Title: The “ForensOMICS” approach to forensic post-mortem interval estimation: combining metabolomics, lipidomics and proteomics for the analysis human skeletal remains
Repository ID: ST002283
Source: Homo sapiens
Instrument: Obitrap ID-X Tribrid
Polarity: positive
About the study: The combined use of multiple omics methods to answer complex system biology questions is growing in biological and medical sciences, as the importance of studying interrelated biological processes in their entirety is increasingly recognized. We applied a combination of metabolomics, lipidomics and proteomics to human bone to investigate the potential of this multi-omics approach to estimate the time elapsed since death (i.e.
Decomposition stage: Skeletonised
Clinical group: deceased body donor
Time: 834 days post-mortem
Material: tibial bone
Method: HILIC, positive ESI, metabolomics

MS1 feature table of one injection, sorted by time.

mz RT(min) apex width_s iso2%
880.1115 5.59 1.7e5 7 -
491.8746 5.59 1.7e5 4 -
709.9454 5.59 1.6e5 5 -
110.0709 5.59 1.6e5 5 -
582.0349 5.59 1.6e5 2 -
607.0934 5.59 1.4e5 6 -
482.4042 5.59 1.4e5 7 -
477.3089 5.59 1.4e5 7 -
822.0692 5.59 1.4e5 5 -
684.5602 5.59 1.4e5 10 -
524.2814 5.59 1.2e5 4 -
902.1241 5.59 1.1e5 6 -
964.7110 5.59 1.1e5 6 -
598.0842 5.59 1.0e5 5 -
217.0812 5.59 1.0e5 5 -
820.0103 5.59 9.9e4 5 -
469.3600 5.59 8.9e4 10 -
842.0229 5.59 8.8e4 2 -
452.3940 5.59 8.8e4 3 -
512.4144 5.59 8.7e4 6 -
817.6418 5.59 8.5e4 6 -
389.2570 5.59 8.3e4 19 -
578.4764 5.59 8.3e4 5 -
668.9820 5.59 8.2e4 5 -
680.8041 5.59 8.1e4 5 -
680.4786 5.59 8.1e4 5 -
773.6163 5.59 8.1e4 6 -
921.6882 5.59 7.8e4 4 -
332.3301 5.59 7.7e4 6 -
533.8410 5.59 7.6e4 5 -
968.1634 5.59 7.3e4 3 -
194.1169 5.60 3.1e5 7 -
535.9004 5.60 2.9e5 6 -
577.7424 5.60 2.5e5 4 -
513.8874 5.60 2.4e5 6 -
778.0439 5.60 2.4e5 6 -
548.3918 5.60 2.2e5 21 -
533.7165 5.60 2.2e5 16 -
814.5740 5.60 1.9e5 6 -
592.4179 5.60 1.9e5 6 -
